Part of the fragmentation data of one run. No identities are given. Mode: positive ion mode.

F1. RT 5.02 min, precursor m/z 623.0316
m/z	abundance (%)
123.0415	4
165.0552	5
269.9373	4
289.9438	4
329.9569	3
331.9551	7
351.9585	6
393.9686	15
413.9772	9
415.9751	12
455.9880	15
457.9843	5
475.9938	14
477.9899	23
540.0056	71
541.0049	6
558.0143	26
623.0322	100

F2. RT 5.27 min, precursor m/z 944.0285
m/z	abundance (%)
123.0803	10
127.0764	11
199.1091	13
263.1399	100
318.1833	12
346.1768	53
360.1933	16
397.2426	9
445.2452	71
446.2448	22
466.2610	60
467.2632	15
497.3627	17
500.3973	9
539.3199	15
638.3893	28
639.3855	11
941.5357	10

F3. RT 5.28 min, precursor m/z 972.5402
m/z	abundance (%)
199.1084	17
334.1771	100
335.1801	21
346.1772	57
360.1923	54
361.1957	12
397.2450	18
445.2453	86
446.2486	24
457.2459	13
516.2826	28
539.3183	13
542.2977	45
543.3020	15
624.3714	34
625.3742	12
756.4292	13
841.4813	22

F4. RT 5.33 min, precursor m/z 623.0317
m/z	abundance (%)
287.9474	5
289.9442	6
315.2312	7
329.9579	5
331.9542	8
351.9579	8
393.9726	20
395.9656	5
413.9783	12
415.9740	12
455.9855	15
475.9947	21
477.9882	31
478.9851	4
540.0068	79
541.0126	11
558.0165	24
623.0320	100

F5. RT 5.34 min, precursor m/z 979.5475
m/z	abundance (%)
199.1081	16
318.1819	11
334.1772	100
335.1806	18
346.1765	54
347.1786	11
360.1924	43
361.1964	11
397.2430	15
445.2456	88
446.2476	21
516.2830	24
539.3197	17
542.2975	35
638.3875	33
639.3895	11
756.4323	12
841.4793	15

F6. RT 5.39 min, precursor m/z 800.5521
m/z	abundance (%)
116.0347	21
304.2647	22
320.2597	16
348.2547	39
364.2496	32
366.2644	96
367.2682	26
376.2515	16
384.2764	100
385.2792	26
394.2608	23
408.2729	24
426.2861	29
626.4767	45
627.4825	18
644.4893	37
662.4979	28
680.5092	24

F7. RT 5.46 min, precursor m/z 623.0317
m/z	abundance (%)
123.0805	3
269.9353	5
331.9551	6
351.9579	5
393.9692	13
413.9768	11
415.9727	11
425.2296	8
455.9894	12
457.9813	4
475.9946	14
477.9902	26
540.0069	66
541.0082	5
558.0156	25
623.0323	100

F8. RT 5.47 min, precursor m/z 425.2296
m/z	abundance (%)
107.0852	30
109.0637	22
109.1023	28
123.0381	16
123.0795	25
123.1161	27
135.1171	20
137.0966	26
145.1008	21
159.1168	16
161.1324	25
187.1496	17
189.1642	19
235.0963	17
237.1066	26
287.1636	24
340.3217	23
425.2318	100

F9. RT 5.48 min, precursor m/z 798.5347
m/z	abundance (%)
304.2648	22
320.2592	26
348.2538	46
364.2501	23
366.2643	79
367.2666	21
380.2437	28
382.2587	78
384.2753	100
385.2741	22
411.2870	94
412.2895	21
424.2696	19
624.4622	21
642.4728	27
660.4788	30
661.4913	20
678.4946	31

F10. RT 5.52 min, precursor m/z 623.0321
m/z	abundance (%)
137.0961	3
287.9486	4
289.9460	4
331.9554	8
351.9643	5
393.9700	12
413.9745	6
415.9714	8
455.9901	15
475.9951	13
477.9894	26
478.9782	3
540.0043	73
541.0130	7
558.0168	21
623.0322	100

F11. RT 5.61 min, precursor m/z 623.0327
m/z	abundance (%)
289.9446	4
291.9391	5
331.9518	6
351.9554	6
355.2821	4
393.9721	12
413.9782	7
415.9736	11
455.9850	11
475.9958	15
477.9929	27
478.9941	5
540.0055	75
541.0085	9
558.0180	19
619.4392	5
620.4399	6
623.0319	100

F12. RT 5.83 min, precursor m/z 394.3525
m/z	abundance (%)
69.0708	4
89.0619	6
95.0882	4
119.0860	4
145.1001	3
146.0953	3
155.0842	4
157.1026	3
172.1118	25
173.1172	5
174.1302	4
235.1295	3
235.1509	3
249.1633	5
250.1696	4
267.1985	4
375.3039	4
392.3321	100

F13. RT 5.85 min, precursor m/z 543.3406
m/z	abundance (%)
123.0413	10
131.0668	5
139.0780	6
149.0748	23
151.0718	5
165.0937	5
181.0822	6
209.0799	5
253.1085	5
261.1300	10
334.2756	14
335.2795	4
407.2413	39
408.2451	12
411.3052	15
487.2764	15
523.3591	10
543.3410	100

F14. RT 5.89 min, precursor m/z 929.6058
m/z	abundance (%)
123.0423	9
123.0820	4
137.0594	4
179.1074	4
181.0849	4
251.1246	4
295.1531	4
473.2311	4
474.2838	67
475.2872	30
476.2988	100
477.2639	15
477.2999	32
478.2631	5
478.3015	5
543.3391	10
544.3431	5
561.3576	4

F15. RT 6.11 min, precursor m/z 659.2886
m/z	abundance (%)
99.0455	4
111.0800	2
123.0424	3
123.0813	5
137.0570	4
183.0630	2
195.1005	3
197.0787	2
209.0789	2
211.0923	3
223.0924	2
255.1205	4
313.1631	2
341.1600	3
367.1752	2
421.2545	4
657.3790	3
659.2881	100

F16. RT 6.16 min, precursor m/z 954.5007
m/z	abundance (%)
199.0873	12
228.0768	4
419.2947	2
426.1571	7
427.1580	2
444.1678	2
447.3271	4
448.3320	2
465.3014	2
536.3738	100
537.3776	39
538.3799	7
691.4095	8
692.4132	5
936.4891	21
937.4930	14
938.4988	5
954.5005	16

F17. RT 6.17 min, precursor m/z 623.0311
m/z	abundance (%)
123.0428	5
181.0845	5
289.9430	6
331.9601	8
351.9567	5
393.9727	13
413.9765	9
415.9748	9
455.9886	14
457.9845	5
475.9969	11
477.9879	22
540.0063	77
541.0076	13
558.0182	24
620.3745	16
621.3752	8
623.0320	100

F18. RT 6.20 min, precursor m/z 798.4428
m/z	abundance (%)
123.0416	22
123.0804	10
137.0573	16
171.0915	19
181.0852	13
193.0845	10
195.0992	14
197.0779	17
199.0869	100
200.0886	12
209.0798	9
228.0771	31
253.1072	18
353.1577	9
367.1747	13
426.1602	18
427.1579	9
551.3163	13

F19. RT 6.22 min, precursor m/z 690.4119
m/z	abundance (%)
123.0421	6
123.0798	6
181.0603	6
193.1330	7
221.1288	13
230.1183	100
231.1221	23
253.1048	4
255.1204	5
329.1584	6
354.1083	44
355.1134	8
385.1870	5
410.1713	65
411.1744	16
607.4388	6
629.4167	6
688.4032	11

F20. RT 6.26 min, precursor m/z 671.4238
m/z	abundance (%)
123.0422	4
137.0570	2
151.0752	2
181.0853	3
195.0997	2
197.0781	2
209.0785	2
255.1222	3
267.1226	2
329.1572	2
360.2152	42
361.2176	11
407.2414	44
408.2444	13
409.2444	2
615.3580	5
669.4043	2
671.4237	100

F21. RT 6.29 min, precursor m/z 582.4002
m/z	abundance (%)
169.0502	19
202.1236	13
204.1391	25
230.1183	72
231.1214	12
232.1339	100
233.1371	15
248.1289	21
258.1135	14
260.1285	13
276.1238	77
277.1273	13
278.1390	10
294.1346	30
304.1189	38
322.1295	56
323.1333	11
378.1926	10

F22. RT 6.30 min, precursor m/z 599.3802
m/z	abundance (%)
169.0503	22
204.1383	18
230.1187	58
232.1338	100
233.1366	16
248.1280	15
258.1126	12
260.1284	17
276.1242	91
277.1262	14
278.1386	15
294.1345	42
304.1195	45
322.1299	93
323.1340	21
331.1553	21
378.1928	28
548.3192	20

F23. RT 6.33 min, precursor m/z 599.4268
m/z	abundance (%)
123.0423	21
179.0344	14
181.0847	15
209.0802	15
230.1185	100
231.1207	13
251.1085	13
276.1239	56
279.1030	14
302.1021	38
320.1126	19
322.1316	17
332.1885	19
353.1741	22
376.1771	18
528.2930	14
546.3050	89
547.3087	20

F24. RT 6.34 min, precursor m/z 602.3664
m/z	abundance (%)
123.0425	5
123.0804	3
181.0847	4
195.0982	3
197.0801	3
209.0807	3
237.0918	4
251.1075	8
255.1229	3
279.1029	7
279.1590	5
329.1592	4
353.1761	11
543.3784	3
546.3044	12
547.3066	4
548.3160	6
602.3668	100

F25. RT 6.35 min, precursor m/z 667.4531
m/z	abundance (%)
123.0418	12
137.0585	12
193.0834	7
195.1000	10
230.1178	17
245.1316	8
273.1239	9
347.1972	22
375.1935	37
376.1983	8
377.3199	8
407.2442	9
410.1700	20
421.2708	14
449.2659	100
450.2693	33
495.3405	7
523.3383	18

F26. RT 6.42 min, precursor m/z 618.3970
m/z	abundance (%)
105.0344	3
123.0417	3
181.0833	3
193.0837	3
255.1208	3
267.1029	3
295.0986	3
369.1714	5
393.9679	3
455.9893	3
475.9916	4
477.9897	8
540.0053	18
558.0157	6
560.3207	4
562.3347	6
616.3818	40
618.3970	100

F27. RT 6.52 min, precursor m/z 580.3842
m/z	abundance (%)
202.1231	6
228.1035	7
274.1086	5
302.1761	22
303.1783	5
304.1910	4
330.1708	14
348.1820	10
362.2339	14
376.2505	8
404.2445	26
405.2489	7
422.2540	5
478.3181	22
479.3203	7
506.3125	5
524.3227	9
580.3852	100

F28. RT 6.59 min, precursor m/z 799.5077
m/z	abundance (%)
130.0652	10
151.0737	3
219.1232	2
228.0779	10
237.1119	1
279.1583	9
357.1374	6
358.1380	2
360.2159	2
407.2408	33
408.2448	7
409.2476	2
488.2991	26
489.3023	9
525.4224	2
663.4083	12
664.4082	6
799.5071	100

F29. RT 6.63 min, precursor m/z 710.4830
m/z	abundance (%)
284.1284	78
286.1444	44
302.1395	79
304.1546	21
312.1241	29
314.1389	21
330.1342	96
331.1370	21
332.1495	22
348.1452	71
358.1297	28
358.2025	20
376.1398	100
377.1430	21
386.1964	42
394.1515	33
404.2071	33
450.2136	19

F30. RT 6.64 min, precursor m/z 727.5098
m/z	abundance (%)
284.1281	41
286.1443	29
302.1396	49
312.1238	17
314.1391	17
330.1341	66
332.1490	19
348.1451	56
358.1288	20
376.1400	100
377.1431	18
386.1970	43
394.1508	38
404.2082	34
450.2126	32
506.2751	30
674.3845	26
676.4017	62

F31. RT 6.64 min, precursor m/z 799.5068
m/z	abundance (%)
123.0424	4
187.1238	4
279.2314	14
407.2441	6
429.2026	7
430.2069	6
503.2751	6
504.2817	6
525.4211	100
526.4247	19
577.3489	10
578.3523	15
579.3557	7
651.4224	4
652.4277	8
653.4266	3
663.4111	3
799.5074	25

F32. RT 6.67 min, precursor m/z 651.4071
m/z	abundance (%)
205.0850	1
223.0959	3
279.0876	1
279.1568	3
297.0970	1
521.2712	1
522.2738	1
539.2812	1
593.3290	3
594.3341	1
595.3440	6
596.3515	2
648.4402	1
649.3920	36
651.4073	100

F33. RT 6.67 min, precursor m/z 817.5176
m/z	abundance (%)
123.0425	3
137.0581	5
181.0831	2
195.0999	2
209.0790	2
223.0963	2
237.1096	2
253.1064	2
267.1216	2
295.1542	2
365.1916	1
377.3233	3
558.3765	2
560.3932	2
761.4512	3
814.5225	4
815.5347	2
817.5176	100

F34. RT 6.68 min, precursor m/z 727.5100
m/z	abundance (%)
123.0420	36
181.0839	20
209.0796	21
279.1570	37
284.1289	33
329.1581	21
358.2042	36
361.2103	23
374.1207	35
376.1409	40
385.1804	20
386.1980	43
460.2677	30
674.3867	100
675.3928	32
676.4030	43
724.4642	53
725.4647	34

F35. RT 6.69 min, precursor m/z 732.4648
m/z	abundance (%)
123.0423	2
137.0586	1
195.1028	1
209.0775	1
255.1196	2
279.1206	2
279.1587	2
306.1712	1
329.1608	1
385.1834	1
477.3190	2
672.4448	2
674.3881	3
675.3987	1
676.4040	6
677.4089	2
730.4490	41
732.4642	100

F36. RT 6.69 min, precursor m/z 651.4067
m/z	abundance (%)
99.0443	6
123.0404	10
181.0839	6
193.0825	6
209.0788	7
223.0953	7
237.1122	6
279.0858	8
284.1526	10
396.2766	7
568.4252	6
590.4035	16
591.4062	6
593.3262	9
595.3412	6
648.4397	13
649.3922	100
651.4100	97

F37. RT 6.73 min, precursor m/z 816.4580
m/z	abundance (%)
120.0453	30
123.0412	51
123.0800	35
159.0931	48
181.0840	30
195.1007	29
197.0792	28
209.0772	52
255.1214	55
324.1362	78
325.1378	30
365.1962	32
447.3264	54
560.3984	29
612.3672	100
613.3727	50
813.5176	39
816.4579	77

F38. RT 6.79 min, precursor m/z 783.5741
m/z	abundance (%)
137.0566	2
181.0863	2
184.0724	3
205.1604	3
209.0808	2
301.1399	8
329.1595	2
341.2885	4
391.2829	10
392.2895	3
393.1895	2
393.2978	100
394.3000	25
395.2928	50
396.2963	11
413.2668	78
414.2696	21
415.2727	4

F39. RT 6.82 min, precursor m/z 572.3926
m/z	abundance (%)
175.1122	2
202.1232	11
220.1339	5
230.1183	2
248.1289	19
249.1334	3
266.1401	19
267.1409	4
288.1213	4
317.1739	2
348.1437	4
400.2473	16
401.2520	3
460.2675	23
461.2701	6
512.3724	17
513.3763	6
572.3932	100

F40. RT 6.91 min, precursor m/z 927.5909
m/z	abundance (%)
91.0393	2
123.0423	2
151.0722	3
219.1224	5
266.1488	3
279.1574	3
347.2067	2
360.2149	2
407.2406	19
408.2450	4
488.2966	1
616.3810	18
617.3831	6
618.3862	2
663.4097	4
664.4203	2
925.6295	2
927.5907	100

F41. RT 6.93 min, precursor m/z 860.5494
m/z	abundance (%)
804.4868	3
805.4915	1
858.5332	7
860.5495	100

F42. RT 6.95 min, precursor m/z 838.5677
m/z	abundance (%)
338.1385	19
356.1506	35
374.1607	20
384.1455	53
385.1484	14
402.1558	100
403.1580	19
412.2109	11
420.1664	38
430.1508	19
440.2079	14
448.1607	47
449.1632	12
458.2194	44
459.2196	15
504.2224	24
514.2791	32
532.2907	11

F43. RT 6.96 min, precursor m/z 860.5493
m/z	abundance (%)
802.4701	1
804.4875	3
805.4901	1
858.5338	22
860.5492	100

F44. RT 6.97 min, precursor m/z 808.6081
m/z	abundance (%)
69.0706	1
83.0863	2
125.1331	6
157.1014	1
183.1171	3
199.1490	2
251.1802	11
252.1866	5
253.1952	8
254.1984	2
283.2429	1
293.2278	6
294.2320	1
297.2581	1
307.2429	2
377.3214	100
378.3247	31
379.3278	4

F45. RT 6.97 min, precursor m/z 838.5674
m/z	abundance (%)
338.1399	51
356.1492	44
374.1609	19
384.1439	57
402.1561	100
403.1616	21
412.2134	32
420.1664	20
430.1497	28
430.2208	18
440.2050	27
448.1614	48
458.2176	52
459.2200	24
476.2258	17
486.2855	28
504.2253	20
514.2801	49

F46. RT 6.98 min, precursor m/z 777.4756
m/z	abundance (%)
123.0410	1
295.1183	3
321.0980	2
339.1073	2
367.1039	2
377.1588	2
385.1819	1
423.1667	1
433.2222	2
714.4963	3
715.4973	2
721.4097	5
722.4161	3
723.4288	7
724.4318	3
774.5145	12
775.5167	10
777.4764	100

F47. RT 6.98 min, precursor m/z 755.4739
m/z	abundance (%)
123.0431	7
209.0793	8
257.0835	6
275.0929	10
293.1063	8
303.0871	11
321.0968	31
331.1544	6
339.1077	14
359.1515	10
367.1032	12
377.1600	19
395.1697	6
423.1641	10
433.2229	17
451.2359	7
753.4545	9
755.4709	100

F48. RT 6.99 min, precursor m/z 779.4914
m/z	abundance (%)
277.1074	1
295.1168	1
721.4188	1
722.4152	1
723.4250	4
724.4339	2
776.5202	1
777.4763	31
779.4911	100

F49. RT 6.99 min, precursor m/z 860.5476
m/z	abundance (%)
163.1105	2
415.1763	18
416.1799	5
471.2388	15
472.2436	4
527.3005	17
528.3035	5
563.2281	3
581.2392	4
582.2477	1
619.2933	3
637.3063	2
675.3538	3
731.4178	2
800.5300	2
804.4838	3
858.5341	33
860.5481	100

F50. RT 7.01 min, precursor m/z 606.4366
m/z	abundance (%)
122.0957	23
123.0421	74
123.0818	31
137.0591	25
181.0856	27
195.1016	25
209.0773	22
221.1178	21
235.1311	23
237.1103	25
255.1228	22
304.1536	28
307.1527	22
322.1650	100
323.1627	25
434.2958	38
546.4186	25
603.4929	33

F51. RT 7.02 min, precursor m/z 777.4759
m/z	abundance (%)
257.0815	1
279.1566	1
295.1182	1
331.1572	1
334.1672	1
405.2253	1
479.3030	1
507.2970	1
649.3577	1
714.4860	1
715.5002	1
721.4122	5
722.4202	2
723.4288	4
724.4300	1
774.5131	9
775.5165	5
777.4762	100

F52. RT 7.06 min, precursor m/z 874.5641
m/z	abundance (%)
122.0967	1
123.0422	1
137.0580	1
813.5501	1
816.4901	2
817.4897	1
818.5045	3
819.5060	1
872.5491	76
874.5641	100

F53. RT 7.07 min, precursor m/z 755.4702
m/z	abundance (%)
123.0413	1
137.0595	1
209.0806	1
229.0884	1
257.0823	5
275.0918	1
303.1588	2
331.1563	3
359.1515	2
377.2355	1
405.2272	4
433.2213	2
479.3029	2
507.2946	2
699.4088	5
700.4134	2
753.4565	2
755.4706	100

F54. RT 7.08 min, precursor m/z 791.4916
m/z	abundance (%)
661.3560	1
735.4290	4
736.4324	2
737.4341	1
791.4914	100

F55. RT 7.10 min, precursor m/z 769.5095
m/z	abundance (%)
269.0818	21
287.0920	34
305.1019	16
315.0875	59
333.0981	100
334.1012	19
343.1549	22
351.1081	65
361.0934	20
371.1493	33
379.1037	61
389.1603	72
390.1630	17
407.1712	16
435.1669	24
445.2245	59
446.2272	16
463.2341	18

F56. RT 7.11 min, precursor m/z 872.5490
m/z	abundance (%)
123.0417	3
179.0692	2
197.0782	3
209.0786	2
237.1100	3
255.1228	3
267.1225	2
308.1607	2
344.1871	3
372.1823	3
390.1909	3
605.4028	5
619.4171	2
791.4965	3
812.5251	6
813.5531	4
816.4899	3
872.5491	100

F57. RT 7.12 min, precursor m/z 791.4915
m/z	abundance (%)
661.3546	1
735.4280	5
736.4324	2
788.5212	1
791.4914	100

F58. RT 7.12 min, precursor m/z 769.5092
m/z	abundance (%)
269.0818	27
287.0920	33
289.1073	19
305.1032	20
315.0875	62
333.0971	100
334.0998	18
343.1559	29
351.1085	63
361.0930	24
361.1650	17
371.1486	37
379.1030	58
389.1601	68
435.1673	30
445.2228	69
446.2265	21
767.4728	20

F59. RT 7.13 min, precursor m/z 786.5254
m/z	abundance (%)
269.0807	39
300.1602	31
315.0866	38
318.1711	32
333.0997	48
343.1543	38
346.1653	100
351.1086	41
371.1486	34
379.1038	54
389.1605	41
417.2259	28
435.1652	28
445.2245	74
519.2960	32
726.4940	94
727.5077	41
735.4288	76

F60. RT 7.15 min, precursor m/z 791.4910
m/z	abundance (%)
661.3536	1
679.3672	1
735.4286	4
736.4301	2
737.4335	1
788.5244	1
791.4908	100

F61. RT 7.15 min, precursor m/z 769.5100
m/z	abundance (%)
241.0867	21
269.0818	100
270.0844	14
287.0922	17
315.0860	12
315.1603	21
343.1549	57
344.1579	10
361.1651	13
371.1506	25
389.1608	12
389.2319	14
417.2283	58
418.2297	15
445.2242	33
446.2248	10
491.3021	24
519.2956	25

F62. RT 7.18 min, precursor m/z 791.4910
m/z	abundance (%)
255.1227	1
661.3602	1
679.3681	1
735.4294	5
736.4311	2
737.4331	1
788.5440	1
789.5297	1
791.4911	100

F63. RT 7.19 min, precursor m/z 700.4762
m/z	abundance (%)
123.0424	5
137.0582	3
181.0841	3
209.0798	3
223.0946	3
255.1225	4
256.1357	4
274.1427	4
292.1537	3
302.1388	4
320.1496	15
321.1531	5
329.1598	3
528.3314	8
588.3469	7
640.4547	14
641.4587	6
700.4770	100

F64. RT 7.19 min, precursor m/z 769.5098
m/z	abundance (%)
123.0420	17
137.0576	11
209.0788	14
241.0889	13
255.1226	12
267.1217	11
269.0829	34
315.0855	11
315.1584	10
343.1551	21
345.2187	10
369.1889	10
371.1494	12
417.2259	17
445.2236	10
519.3680	10
766.5168	44
767.4697	100

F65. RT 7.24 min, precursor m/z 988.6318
m/z	abundance (%)
932.5777	1
933.5756	1
986.6182	9
988.6318	100

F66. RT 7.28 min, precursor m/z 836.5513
m/z	abundance (%)
377.3218	16
378.3246	5
484.2692	5
486.2836	4
512.2642	5
558.3455	5
586.3350	7
587.3379	4
614.3339	4
632.4192	3
660.4089	4
688.4069	27
689.4078	12
734.4859	8
735.4863	3
762.4779	6
763.4865	4
836.5520	100

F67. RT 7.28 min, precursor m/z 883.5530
m/z	abundance (%)
122.0954	1
123.0421	1
137.0583	1
179.0672	1
181.0851	1
195.0984	1
197.0778	1
209.0783	1
223.0894	1
237.1104	1
267.1231	1
325.1643	1
621.4405	1
827.4855	2
828.4844	1
881.5390	10
881.6348	2
883.5541	100

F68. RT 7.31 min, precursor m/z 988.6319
m/z	abundance (%)
123.0432	1
137.0563	1
181.0819	1
195.1014	1
199.0869	1
253.1035	1
255.1240	1
267.1234	1
269.1389	1
441.2061	1
573.2923	1
928.5980	1
930.5459	1
932.5720	1
933.5800	1
985.6166	1
986.6162	40
988.6311	100

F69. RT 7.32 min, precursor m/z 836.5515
m/z	abundance (%)
123.0431	5
125.1329	5
181.0847	3
195.0989	4
199.0887	6
251.1806	7
252.1843	6
253.1982	7
297.2598	4
377.3214	100
378.3244	18
420.3678	5
459.2214	3
512.2672	3
586.3378	4
688.4100	7
689.4102	4
836.5523	44

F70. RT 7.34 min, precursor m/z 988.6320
m/z	abundance (%)
123.0429	1
137.0571	1
139.0717	1
181.0855	1
195.1003	1
197.0794	1
211.0981	1
237.1086	1
253.1100	1
255.1207	1
295.1480	1
311.1484	1
353.1570	1
369.1805	1
513.2390	1
932.5743	2
986.6174	10
988.6328	100

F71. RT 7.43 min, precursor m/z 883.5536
m/z	abundance (%)
181.0844	1
223.0936	1
255.1208	1
385.1700	1
459.2360	1
561.3073	1
753.4154	1
827.4900	2
828.4960	1
881.5416	2
883.5530	100

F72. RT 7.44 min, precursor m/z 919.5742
m/z	abundance (%)
863.5109	2
864.5169	1
919.5745	100

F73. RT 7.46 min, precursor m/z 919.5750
m/z	abundance (%)
863.5135	2
864.5219	1
916.6042	1
919.5749	100

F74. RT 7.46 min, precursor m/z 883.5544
m/z	abundance (%)
122.0987	1
123.0433	1
197.0779	1
223.0942	1
255.1204	1
295.1543	1
351.1770	1
369.1910	1
387.2058	1
441.2155	1
483.2260	1
517.4061	3
518.4073	1
827.4933	2
828.5054	1
829.4967	1
881.5369	2
883.5533	100

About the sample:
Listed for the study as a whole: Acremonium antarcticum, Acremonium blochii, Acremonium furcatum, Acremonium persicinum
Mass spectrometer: impact HD
Preparation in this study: Fungi grown on Cheerios-based medium, extracted, analysed by LC-MS/MS on a Bruker impact HD QTOF.
Sample: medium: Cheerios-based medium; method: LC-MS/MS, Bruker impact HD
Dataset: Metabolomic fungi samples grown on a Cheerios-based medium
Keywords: Metabolomic, fungi, Microbes, Cheerios
